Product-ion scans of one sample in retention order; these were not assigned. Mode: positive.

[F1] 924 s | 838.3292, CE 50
m/z | norm. int.
--- | ---
110.0716 | 1.00
120.0807 | 0.58
450.1356 | 0.39
482.2818 | 0.35

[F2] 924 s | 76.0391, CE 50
m/z | norm. int.
--- | ---
57.7457 | 1.00
58.0396 | 0.97

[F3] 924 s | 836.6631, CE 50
m/z | norm. int.
--- | ---
110.0711 | 1.00
228.4398 | 0.35
279.6287 | 0.25
629.3711 | 0.25

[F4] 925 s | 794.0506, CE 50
m/z | norm. int.
--- | ---
84.0805 | 0.67
110.0712 | 1.00
318.6815 | 0.53
704.4204 | 0.61

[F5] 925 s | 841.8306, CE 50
m/z | norm. int.
--- | ---
400.1593 | 0.16
405.2202 | 0.17
428.2454 | 0.19
445.2099 | 0.27
449.2578 | 0.16
466.2773 | 0.18
467.1875 | 0.35
477.2495 | 0.20
495.2471 | 0.16
514.2622 | 0.17
538.2280 | 0.28
553.3126 | 0.46
554.2950 | 0.26
582.2840 | 0.15
593.3377 | 0.19
637.3223 | 0.19
654.3571 | 1.00
655.3633 | 0.47
691.3852 | 0.18
728.9108 | 0.18
749.4413 | 0.34
750.4284 | 0.22
767.4467 | 0.87
768.4449 | 0.50
772.4178 | 0.23
772.9330 | 0.22
796.3951 | 0.21
820.4818 | 0.35
821.4944 | 0.27

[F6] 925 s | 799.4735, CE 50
m/z | norm. int.
--- | ---
611.3397 | 0.82
654.3554 | 1.00
692.6136 | 0.85
767.4518 | 1.00

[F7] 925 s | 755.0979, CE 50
m/z | norm. int.
--- | ---
131.0924 | 0.82
447.2748 | 0.93
548.2874 | 1.00
640.5789 | 0.98

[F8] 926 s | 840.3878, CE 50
m/z | norm. int.
--- | ---
841.3350 | 1.00
954.7866 | 0.92
1014.5346 | 0.96
3029.1021 | 0.84
3622.5146 | 0.86

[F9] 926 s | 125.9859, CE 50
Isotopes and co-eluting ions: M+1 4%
m/z | norm. int.
--- | ---
67.9574 | 0.50
77.0379 | 0.58
84.9600 | 1.00
108.0444 | 0.91

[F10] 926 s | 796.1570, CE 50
m/z | norm. int.
--- | ---
547.6604 | 1.00
756.5347 | 0.87

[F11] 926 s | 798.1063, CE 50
m/z | norm. int.
--- | ---
587.2418 | 1.00

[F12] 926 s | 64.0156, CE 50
m/z | norm. int.
--- | ---
43.2130 | 1.00
50.4737 | 0.96

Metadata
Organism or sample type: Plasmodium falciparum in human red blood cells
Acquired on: Thermo Orbitrap Exploris 240
Material: red blood cells
Time: 12 h
Strain: PfD7-GFP
Health: infected
Treatment: vehicle (DMSO)
This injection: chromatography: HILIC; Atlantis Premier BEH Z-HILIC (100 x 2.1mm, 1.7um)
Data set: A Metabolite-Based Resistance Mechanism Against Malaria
